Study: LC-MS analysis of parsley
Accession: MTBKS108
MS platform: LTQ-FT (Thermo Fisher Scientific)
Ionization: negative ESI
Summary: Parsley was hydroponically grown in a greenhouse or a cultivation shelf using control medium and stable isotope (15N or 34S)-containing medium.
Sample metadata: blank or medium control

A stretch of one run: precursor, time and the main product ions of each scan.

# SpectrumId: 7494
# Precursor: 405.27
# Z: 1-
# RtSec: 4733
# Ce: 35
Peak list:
341.38 Th, 19;
359.22 Th, 100;
360.80 Th, 3;
387.35 Th, 13

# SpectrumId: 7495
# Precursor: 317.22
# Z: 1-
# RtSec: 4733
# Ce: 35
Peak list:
299.26 Th, 100;
301.26 Th, 4

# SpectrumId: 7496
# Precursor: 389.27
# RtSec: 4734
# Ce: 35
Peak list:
134.91 Th, 2;
143.09 Th, 4;
191.21 Th, 5;
205.11 Th, 5;
215.19 Th, 6;
219.22 Th, 2;
227.32 Th, 3;
233.07 Th, 13;
235.23 Th, 2;
247.21 Th, 7;
261.33 Th, 3;
275.29 Th, 3;
289.26 Th, 29;
295.33 Th, 2;
303.34 Th, 8;
315.36 Th, 4;
316.88 Th, 3;
325.09 Th, 7;
329.22 Th, 10;
343.20 Th, 21;
344.88 Th, 5;
353.33 Th, 6;
357.39 Th, 2;
369.08 Th, 3;
371.32 Th, 100;
372.37 Th, 29;
373.36 Th, 10;
374.39 Th, 5

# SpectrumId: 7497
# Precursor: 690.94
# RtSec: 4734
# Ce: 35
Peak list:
300.33 Th, 18;
442.92 Th, 4;
482.64 Th, 30;
589.20 Th, 17;
593.60 Th, 20;
595.29 Th, 19;
597.96 Th, 100;
606.34 Th, 15;
612.23 Th, 32;
617.56 Th, 19;
644.11 Th, 7;
644.87 Th, 40;
650.21 Th, 50;
654.61 Th, 77;
672.33 Th, 30;
673.50 Th, 46;
674.24 Th, 94;
675.19 Th, 26

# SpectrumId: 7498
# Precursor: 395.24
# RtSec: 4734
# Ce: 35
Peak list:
188.97 Th, 3;
279.09 Th, 4;
311.01 Th, 2;
323.62 Th, 5;
327.35 Th, 4;
331.07 Th, 100;
332.47 Th, 5;
347.56 Th, 3;
348.98 Th, 4;
351.20 Th, 17;
358.17 Th, 3;
359.51 Th, 18;
362.33 Th, 3;
377.25 Th, 20

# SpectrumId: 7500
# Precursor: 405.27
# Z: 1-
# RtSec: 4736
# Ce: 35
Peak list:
341.38 Th, 29;
359.33 Th, 100;
369.14 Th, 2;
386.77 Th, 4;
387.45 Th, 11

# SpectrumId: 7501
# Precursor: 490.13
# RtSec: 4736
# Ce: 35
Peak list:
452.15 Th, 2;
454.28 Th, 100;
472.71 Th, 3

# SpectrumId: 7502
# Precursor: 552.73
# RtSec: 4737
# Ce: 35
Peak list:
169.09 Th, 2;
203.86 Th, 8;
219.93 Th, 5;
221.32 Th, 8;
221.96 Th, 52;
222.75 Th, 11;
281.41 Th, 3;
282.13 Th, 5;
329.31 Th, 3;
445.58 Th, 3;
455.15 Th, 4;
456.23 Th, 100;
457.18 Th, 20;
479.37 Th, 3;
484.61 Th, 7;
489.57 Th, 5;
506.25 Th, 24;
507.50 Th, 7;
509.65 Th, 5;
512.38 Th, 4;
514.25 Th, 16;
515.25 Th, 3;
516.37 Th, 32;
517.68 Th, 4;
534.19 Th, 11;
535.71 Th, 11

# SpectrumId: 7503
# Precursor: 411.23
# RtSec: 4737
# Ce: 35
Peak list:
187.13 Th, 13;
215.07 Th, 6;
225.79 Th, 5;
289.17 Th, 13;
290.78 Th, 9;
299.05 Th, 12;
311.17 Th, 11;
323.72 Th, 6;
327.19 Th, 9;
337.10 Th, 6;
339.32 Th, 100;
341.27 Th, 22;
343.20 Th, 26;
351.04 Th, 7;
355.30 Th, 4;
357.28 Th, 48;
365.23 Th, 20;
367.28 Th, 61;
367.96 Th, 15;
369.26 Th, 15;
375.05 Th, 18;
380.16 Th, 30;
383.28 Th, 8;
390.39 Th, 17;
393.25 Th, 51;
395.32 Th, 39;
402.32 Th, 9;
405.26 Th, 23

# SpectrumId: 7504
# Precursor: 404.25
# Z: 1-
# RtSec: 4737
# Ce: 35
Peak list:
233.81 Th, 7;
249.80 Th, 3;
275.16 Th, 3;
299.82 Th, 5;
301.23 Th, 13;
302.31 Th, 5;
332.07 Th, 13;
339.73 Th, 21;
340.42 Th, 77;
342.30 Th, 10;
357.93 Th, 91;
358.66 Th, 3;
360.19 Th, 14;
361.24 Th, 21;
368.36 Th, 15;
385.44 Th, 21;
386.35 Th, 100;
388.43 Th, 53

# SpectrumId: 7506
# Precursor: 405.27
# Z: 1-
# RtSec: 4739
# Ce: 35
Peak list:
341.29 Th, 23;
359.25 Th, 100;
387.32 Th, 10

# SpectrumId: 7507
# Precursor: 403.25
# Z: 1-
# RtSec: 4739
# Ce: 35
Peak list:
275.30 Th, 3;
291.04 Th, 3;
339.26 Th, 91;
357.28 Th, 100;
359.23 Th, 3;
359.97 Th, 3;
367.11 Th, 9;
367.74 Th, 3;
384.82 Th, 8;
385.50 Th, 29;
387.31 Th, 7;
397.31 Th, 2;
399.49 Th, 4

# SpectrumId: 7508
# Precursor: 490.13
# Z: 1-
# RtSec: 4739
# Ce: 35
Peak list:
444.36 Th, 6;
454.21 Th, 100;
471.78 Th, 5

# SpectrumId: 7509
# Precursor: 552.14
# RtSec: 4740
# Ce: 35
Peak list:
201.85 Th, 3;
203.19 Th, 5;
203.98 Th, 10;
217.02 Th, 5;
219.87 Th, 13;
221.78 Th, 92;
272.96 Th, 4;
295.75 Th, 3;
314.89 Th, 2;
377.53 Th, 3;
423.49 Th, 5;
453.49 Th, 12;
454.51 Th, 10;
456.16 Th, 100;
470.15 Th, 3;
477.35 Th, 3;
489.24 Th, 3;
495.45 Th, 5;
496.10 Th, 4;
506.22 Th, 18;
508.83 Th, 3;
514.25 Th, 20;
516.26 Th, 11;
523.94 Th, 2;
529.41 Th, 6;
533.90 Th, 12;
534.89 Th, 24;
543.34 Th, 41

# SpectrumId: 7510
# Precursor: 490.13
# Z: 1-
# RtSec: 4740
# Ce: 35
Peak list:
393.17 Th, 3;
445.34 Th, 9;
446.42 Th, 11;
448.54 Th, 2;
454.23 Th, 42;
455.36 Th, 32;
456.29 Th, 100;
473.56 Th, 5

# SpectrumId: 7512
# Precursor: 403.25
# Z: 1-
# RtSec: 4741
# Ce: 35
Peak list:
150.73 Th, 3;
187.16 Th, 3;
213.14 Th, 7;
233.38 Th, 2;
299.43 Th, 4;
302.97 Th, 4;
339.26 Th, 94;
341.27 Th, 8;
347.49 Th, 5;
357.09 Th, 100;
359.31 Th, 7;
367.54 Th, 3;
369.40 Th, 5;
383.06 Th, 3;
385.29 Th, 26;
387.45 Th, 5

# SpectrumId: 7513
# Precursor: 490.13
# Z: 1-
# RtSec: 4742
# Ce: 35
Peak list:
421.09 Th, 3;
445.53 Th, 11;
446.28 Th, 3;
454.25 Th, 47;
455.26 Th, 19;
456.34 Th, 100;
473.44 Th, 6;
474.38 Th, 3

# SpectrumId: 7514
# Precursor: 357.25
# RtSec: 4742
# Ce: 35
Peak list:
185.02 Th, 2;
187.12 Th, 2;
215.20 Th, 2;
229.25 Th, 3;
243.23 Th, 3;
255.28 Th, 2;
257.23 Th, 6;
269.11 Th, 2;
271.35 Th, 5;
283.20 Th, 3;
285.31 Th, 6;
297.26 Th, 4;
299.42 Th, 4;
311.28 Th, 3;
313.27 Th, 4;
315.29 Th, 2;
321.31 Th, 3;
323.37 Th, 11;
339.29 Th, 100;
341.25 Th, 11

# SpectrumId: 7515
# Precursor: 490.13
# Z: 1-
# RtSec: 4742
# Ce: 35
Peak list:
443.32 Th, 3;
444.20 Th, 3;
452.47 Th, 2;
454.20 Th, 100;
472.00 Th, 3

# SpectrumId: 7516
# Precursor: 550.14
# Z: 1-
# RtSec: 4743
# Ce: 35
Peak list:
203.95 Th, 15;
219.94 Th, 3;
220.69 Th, 2;
221.92 Th, 77;
310.90 Th, 6;
424.04 Th, 4;
454.99 Th, 9;
456.22 Th, 100;
460.20 Th, 5;
465.99 Th, 2;
480.34 Th, 7;
484.01 Th, 6;
494.14 Th, 7;
506.19 Th, 21;
507.42 Th, 4;
508.65 Th, 2;
509.64 Th, 5;
510.30 Th, 3;
514.30 Th, 6;
516.20 Th, 9;
520.85 Th, 4;
524.05 Th, 4;
533.19 Th, 6;
534.38 Th, 21;
535.12 Th, 8

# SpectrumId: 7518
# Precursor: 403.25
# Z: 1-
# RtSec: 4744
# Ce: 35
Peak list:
146.89 Th, 3;
278.99 Th, 4;
283.36 Th, 4;
309.38 Th, 3;
333.05 Th, 2;
339.40 Th, 100;
345.35 Th, 3;
357.17 Th, 100;
359.26 Th, 6;
371.41 Th, 6;
375.90 Th, 5;
385.17 Th, 23;
385.92 Th, 2;
387.41 Th, 15;
388.03 Th, 2;
397.30 Th, 4

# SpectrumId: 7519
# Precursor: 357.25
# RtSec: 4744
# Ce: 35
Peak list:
215.13 Th, 2;
227.17 Th, 2;
229.16 Th, 5;
243.20 Th, 3;
245.31 Th, 2;
257.21 Th, 6;
259.22 Th, 3;
271.30 Th, 5;
285.25 Th, 6;
299.31 Th, 4;
311.33 Th, 3;
313.25 Th, 3;
323.33 Th, 11;
339.25 Th, 100;
341.35 Th, 13

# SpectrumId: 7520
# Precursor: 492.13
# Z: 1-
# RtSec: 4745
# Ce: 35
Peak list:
445.44 Th, 20;
446.34 Th, 9;
447.53 Th, 4;
448.42 Th, 3;
454.13 Th, 57;
455.23 Th, 22;
456.31 Th, 100;
474.37 Th, 4

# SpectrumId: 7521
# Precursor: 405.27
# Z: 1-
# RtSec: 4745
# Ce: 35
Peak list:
292.81 Th, 9;
311.02 Th, 32;
342.40 Th, 23;
359.40 Th, 13;
360.36 Th, 100;
362.24 Th, 15;
363.25 Th, 7;
370.07 Th, 4;
371.14 Th, 3;
378.13 Th, 2;
388.05 Th, 14;
389.38 Th, 5;
397.15 Th, 5

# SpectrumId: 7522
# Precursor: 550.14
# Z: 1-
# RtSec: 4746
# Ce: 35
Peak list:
203.25 Th, 6;
203.95 Th, 7;
219.93 Th, 2;
221.24 Th, 7;
221.92 Th, 39;
299.13 Th, 2;
367.47 Th, 4;
430.62 Th, 2;
454.24 Th, 4;
456.30 Th, 100;
479.73 Th, 5;
490.46 Th, 2;
505.18 Th, 3;
505.91 Th, 6;
507.21 Th, 11;
508.11 Th, 3;
508.90 Th, 2;
514.11 Th, 10;
515.62 Th, 7;
516.31 Th, 20;
520.55 Th, 3

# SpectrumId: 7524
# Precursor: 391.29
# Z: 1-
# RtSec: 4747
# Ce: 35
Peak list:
317.23 Th, 2;
319.48 Th, 3;
327.30 Th, 26;
337.42 Th, 3;
345.27 Th, 100;
347.55 Th, 7;
373.21 Th, 34;
374.33 Th, 2

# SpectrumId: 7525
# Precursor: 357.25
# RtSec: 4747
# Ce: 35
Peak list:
185.04 Th, 4;
213.39 Th, 2;
215.15 Th, 4;
227.25 Th, 3;
229.17 Th, 3;
241.39 Th, 3;
243.02 Th, 5;
255.33 Th, 3;
257.25 Th, 8;
261.80 Th, 2;
285.35 Th, 7;
295.32 Th, 3;
297.40 Th, 2;
299.31 Th, 5;
313.16 Th, 4;
315.34 Th, 4;
323.24 Th, 12;
339.28 Th, 100;
341.24 Th, 12;
342.18 Th, 2

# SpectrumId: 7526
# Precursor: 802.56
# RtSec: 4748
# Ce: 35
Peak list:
261.09 Th, 5;
433.45 Th, 2;
442.32 Th, 3;
455.31 Th, 2;
471.22 Th, 3;
473.45 Th, 3;
576.24 Th, 2;
660.73 Th, 6;
714.90 Th, 7;
734.26 Th, 3;
740.03 Th, 4;
742.60 Th, 100;
750.01 Th, 13;
756.38 Th, 16;
766.31 Th, 17;
769.28 Th, 9;
771.44 Th, 25;
778.99 Th, 5;
784.65 Th, 6;
785.79 Th, 10;
787.41 Th, 3;
798.69 Th, 8

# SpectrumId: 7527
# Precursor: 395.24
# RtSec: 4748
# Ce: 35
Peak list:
169.07 Th, 4;
185.24 Th, 2;
267.05 Th, 2;
289.51 Th, 3;
307.33 Th, 3;
331.12 Th, 100;
336.03 Th, 4;
349.05 Th, 11;
350.17 Th, 6;
351.43 Th, 6;
352.74 Th, 3;
357.28 Th, 3;
359.20 Th, 7;
367.36 Th, 4;
377.25 Th, 28

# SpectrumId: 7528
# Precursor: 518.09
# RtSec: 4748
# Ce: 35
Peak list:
257.91 Th, 3;
269.13 Th, 2;
298.96 Th, 4;
375.32 Th, 3;
425.45 Th, 4;
432.02 Th, 7;
441.96 Th, 2;
443.92 Th, 6;
446.28 Th, 19;
455.33 Th, 6;
468.39 Th, 2;
472.47 Th, 6;
474.02 Th, 3;
475.05 Th, 7;
479.08 Th, 4;
480.11 Th, 4;
481.64 Th, 8;
482.28 Th, 100;
489.74 Th, 15;
499.53 Th, 4;
503.62 Th, 4;
509.12 Th, 8;
511.18 Th, 8

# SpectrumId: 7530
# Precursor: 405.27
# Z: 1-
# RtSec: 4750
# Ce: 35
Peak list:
293.02 Th, 3;
311.00 Th, 12;
329.37 Th, 7;
339.19 Th, 2;
343.39 Th, 36;
361.08 Th, 19;
389.44 Th, 100

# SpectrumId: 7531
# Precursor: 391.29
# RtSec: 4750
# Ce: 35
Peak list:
145.21 Th, 2;
288.88 Th, 3;
293.47 Th, 3;
305.14 Th, 2;
316.91 Th, 5;
323.13 Th, 3;
327.42 Th, 22;
329.13 Th, 3;
337.30 Th, 7;
345.25 Th, 100;
347.32 Th, 3;
355.30 Th, 7;
372.71 Th, 2;
373.33 Th, 22

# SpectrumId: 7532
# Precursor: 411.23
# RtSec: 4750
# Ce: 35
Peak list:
251.54 Th, 4;
259.36 Th, 8;
281.21 Th, 5;
296.89 Th, 5;
303.33 Th, 6;
311.15 Th, 5;
321.40 Th, 12;
333.01 Th, 3;
339.41 Th, 100;
348.36 Th, 4;
349.09 Th, 6;
354.16 Th, 10;
355.05 Th, 6;
357.30 Th, 31;
365.31 Th, 3;
367.16 Th, 33;
367.79 Th, 3;
374.01 Th, 13;
375.19 Th, 18;
387.92 Th, 11;
391.22 Th, 15;
392.26 Th, 4;
393.14 Th, 33;
393.77 Th, 3;
395.07 Th, 7;
396.07 Th, 17;
403.50 Th, 7;
405.20 Th, 3

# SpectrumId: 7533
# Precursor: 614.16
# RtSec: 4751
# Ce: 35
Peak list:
217.37 Th, 14;
347.08 Th, 15;
401.86 Th, 12;
422.46 Th, 21;
428.26 Th, 47;
470.24 Th, 33;
478.23 Th, 9;
485.42 Th, 21;
500.27 Th, 20;
508.10 Th, 31;
514.47 Th, 16;
526.01 Th, 21;
543.05 Th, 13;
546.09 Th, 18;
564.02 Th, 29;
567.07 Th, 89;
567.90 Th, 100;
568.78 Th, 64;
576.25 Th, 44;
577.20 Th, 7;
578.20 Th, 14;
596.20 Th, 65;
604.46 Th, 26

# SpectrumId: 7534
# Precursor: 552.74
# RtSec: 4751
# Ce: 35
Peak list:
168.85 Th, 5;
203.85 Th, 16;
219.85 Th, 8;
221.83 Th, 88;
222.84 Th, 7;
259.53 Th, 2;
343.19 Th, 9;
449.26 Th, 9;
454.30 Th, 7;
456.31 Th, 100;
457.34 Th, 27;
462.99 Th, 3;
465.20 Th, 5;
477.32 Th, 3;
484.43 Th, 4;
507.14 Th, 22;
509.39 Th, 8;
514.19 Th, 36;
515.35 Th, 3;
516.58 Th, 11;
534.34 Th, 5;
535.38 Th, 5;
536.27 Th, 16

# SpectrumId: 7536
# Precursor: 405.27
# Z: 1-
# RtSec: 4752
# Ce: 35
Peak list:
310.89 Th, 9;
329.40 Th, 6;
343.38 Th, 37;
361.19 Th, 23;
363.48 Th, 3;
379.10 Th, 3;
389.36 Th, 100

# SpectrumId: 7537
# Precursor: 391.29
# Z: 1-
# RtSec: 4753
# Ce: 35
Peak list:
172.28 Th, 2;
277.27 Th, 3;
299.26 Th, 3;
305.18 Th, 3;
327.39 Th, 8;
337.31 Th, 6;
345.21 Th, 100;
346.39 Th, 5;
347.26 Th, 5;
356.19 Th, 3;
373.39 Th, 16

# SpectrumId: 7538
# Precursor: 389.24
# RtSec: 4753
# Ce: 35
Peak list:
143.02 Th, 4;
205.06 Th, 3;
213.29 Th, 3;
214.96 Th, 2;
219.17 Th, 3;
233.15 Th, 17;
275.34 Th, 3;
289.13 Th, 8;
303.31 Th, 6;
331.21 Th, 3;
343.18 Th, 10;
353.02 Th, 4;
371.30 Th, 100;
372.40 Th, 11;
373.45 Th, 17

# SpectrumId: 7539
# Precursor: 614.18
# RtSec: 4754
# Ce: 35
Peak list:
189.89 Th, 10;
219.89 Th, 29;
302.12 Th, 19;
389.55 Th, 51;
419.38 Th, 17;
435.02 Th, 24;
499.74 Th, 17;
508.28 Th, 12;
516.30 Th, 19;
525.27 Th, 40;
529.08 Th, 24;
533.72 Th, 10;
540.86 Th, 44;
551.26 Th, 17;
556.18 Th, 23;
567.49 Th, 45;
568.41 Th, 100;
569.02 Th, 21;
570.25 Th, 86;
574.01 Th, 11;
585.46 Th, 22;
595.56 Th, 18;
596.34 Th, 66

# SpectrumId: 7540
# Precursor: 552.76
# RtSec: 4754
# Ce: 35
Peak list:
177.93 Th, 11;
201.96 Th, 3;
204.02 Th, 9;
220.05 Th, 13;
221.88 Th, 76;
222.97 Th, 6;
269.51 Th, 7;
281.78 Th, 4;
381.46 Th, 3;
393.80 Th, 4;
429.48 Th, 2;
454.28 Th, 9;
456.19 Th, 100;
457.22 Th, 29;
464.90 Th, 3;
478.20 Th, 9;
493.04 Th, 4;
506.42 Th, 4;
507.23 Th, 13;
509.56 Th, 6;
514.30 Th, 37;
515.55 Th, 3;
516.33 Th, 39;
517.45 Th, 9;
533.24 Th, 3;
534.35 Th, 12;
535.24 Th, 19;
537.50 Th, 4

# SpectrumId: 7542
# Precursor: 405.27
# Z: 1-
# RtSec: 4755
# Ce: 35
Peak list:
310.89 Th, 5;
325.46 Th, 3;
329.42 Th, 6;
339.00 Th, 2;
343.35 Th, 20;
360.64 Th, 3;
361.28 Th, 12;
389.35 Th, 100

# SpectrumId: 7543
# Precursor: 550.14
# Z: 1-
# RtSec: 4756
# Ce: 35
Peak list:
184.11 Th, 2;
201.84 Th, 11;
219.82 Th, 87;
271.20 Th, 2;
454.32 Th, 100;
464.18 Th, 3;
480.20 Th, 2;
484.73 Th, 2;
503.40 Th, 9;
504.23 Th, 4;
505.09 Th, 2;
506.32 Th, 16;
514.31 Th, 30;
532.54 Th, 10

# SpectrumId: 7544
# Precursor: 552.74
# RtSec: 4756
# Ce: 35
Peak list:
166.92 Th, 3;
179.92 Th, 3;
202.31 Th, 3;
203.87 Th, 15;
219.88 Th, 4;
220.81 Th, 4;
221.96 Th, 84;
283.68 Th, 4;
360.39 Th, 7;
380.24 Th, 5;
381.23 Th, 4;
424.31 Th, 4;
454.23 Th, 21;
454.96 Th, 3;
456.23 Th, 100;
457.14 Th, 12;
506.36 Th, 12;
507.39 Th, 3;
508.13 Th, 5;
509.68 Th, 3;
514.14 Th, 21;
515.15 Th, 8;
516.36 Th, 23;
517.08 Th, 5;
525.43 Th, 5;
534.51 Th, 15;
535.47 Th, 3;
553.06 Th, 3

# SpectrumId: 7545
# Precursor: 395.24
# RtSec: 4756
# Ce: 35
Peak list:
327.40 Th, 4;
331.08 Th, 100;
333.47 Th, 3;
351.08 Th, 6;
351.99 Th, 3;
367.15 Th, 5;
377.13 Th, 17

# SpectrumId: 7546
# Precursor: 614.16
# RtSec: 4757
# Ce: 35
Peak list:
205.97 Th, 23;
330.21 Th, 19;
331.11 Th, 22;
424.02 Th, 12;
465.46 Th, 12;
468.02 Th, 10;
471.23 Th, 41;
473.29 Th, 55;
495.42 Th, 40;
525.93 Th, 81;
540.26 Th, 30;
543.16 Th, 35;
546.39 Th, 14;
549.89 Th, 34;
567.09 Th, 100;
567.94 Th, 13;
568.62 Th, 26;
570.37 Th, 26;
572.29 Th, 31;
578.56 Th, 13;
596.50 Th, 92;
608.38 Th, 47

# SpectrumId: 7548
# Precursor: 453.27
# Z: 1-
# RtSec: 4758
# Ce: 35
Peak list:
407.37 Th, 100;
435.22 Th, 4

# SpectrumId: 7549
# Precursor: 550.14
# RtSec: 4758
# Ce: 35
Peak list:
166.70 Th, 5;
201.92 Th, 12;
219.87 Th, 70;
446.25 Th, 2;
454.29 Th, 100;
462.15 Th, 3;
472.35 Th, 4;
481.71 Th, 3;
494.17 Th, 2;
505.97 Th, 8;
508.07 Th, 3;
511.70 Th, 8;
512.40 Th, 4;
514.22 Th, 56;
532.44 Th, 9;
533.05 Th, 3

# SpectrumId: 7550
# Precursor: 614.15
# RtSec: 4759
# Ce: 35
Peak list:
189.15 Th, 18;
205.09 Th, 37;
257.20 Th, 19;
399.03 Th, 12;
441.51 Th, 35;
486.20 Th, 11;
516.94 Th, 13;
518.63 Th, 27;
520.34 Th, 17;
529.32 Th, 16;
536.39 Th, 23;
546.20 Th, 10;
564.95 Th, 9;
568.14 Th, 68;
570.37 Th, 22;
576.09 Th, 35;
588.64 Th, 21;
594.88 Th, 13;
596.76 Th, 100;
613.92 Th, 49

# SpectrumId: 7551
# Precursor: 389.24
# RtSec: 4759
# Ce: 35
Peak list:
143.10 Th, 3;
159.05 Th, 3;
173.08 Th, 3;
199.34 Th, 2;
205.12 Th, 3;
219.10 Th, 5;
233.15 Th, 13;
289.31 Th, 9;
303.29 Th, 8;
325.25 Th, 5;
329.30 Th, 6;
339.41 Th, 2;
343.08 Th, 8;
344.97 Th, 3;
353.24 Th, 4;
371.26 Th, 100;
372.36 Th, 21;
373.47 Th, 13

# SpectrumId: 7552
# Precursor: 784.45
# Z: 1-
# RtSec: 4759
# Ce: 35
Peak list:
341.54 Th, 10;
355.03 Th, 5;
439.42 Th, 9;
440.33 Th, 8;
454.27 Th, 100;
455.21 Th, 57;
457.19 Th, 4;
474.85 Th, 4;
507.68 Th, 7;
531.12 Th, 4;
572.97 Th, 3;
677.18 Th, 3;
713.52 Th, 5;
726.19 Th, 3;
731.08 Th, 6;
742.73 Th, 4;
748.31 Th, 9;
749.00 Th, 4;
749.79 Th, 17;
762.78 Th, 4;
776.32 Th, 12;
777.03 Th, 3

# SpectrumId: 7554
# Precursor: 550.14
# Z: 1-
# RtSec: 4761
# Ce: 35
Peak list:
182.68 Th, 2;
201.83 Th, 5;
219.81 Th, 46;
221.07 Th, 2;
294.99 Th, 3;
368.13 Th, 2;
448.46 Th, 2;
454.18 Th, 100;
488.38 Th, 2;
504.03 Th, 7;
504.90 Th, 2;
505.89 Th, 4;
506.78 Th, 3;
512.20 Th, 3;
514.24 Th, 19;
521.40 Th, 3;
532.44 Th, 12;
533.22 Th, 4;
534.19 Th, 2
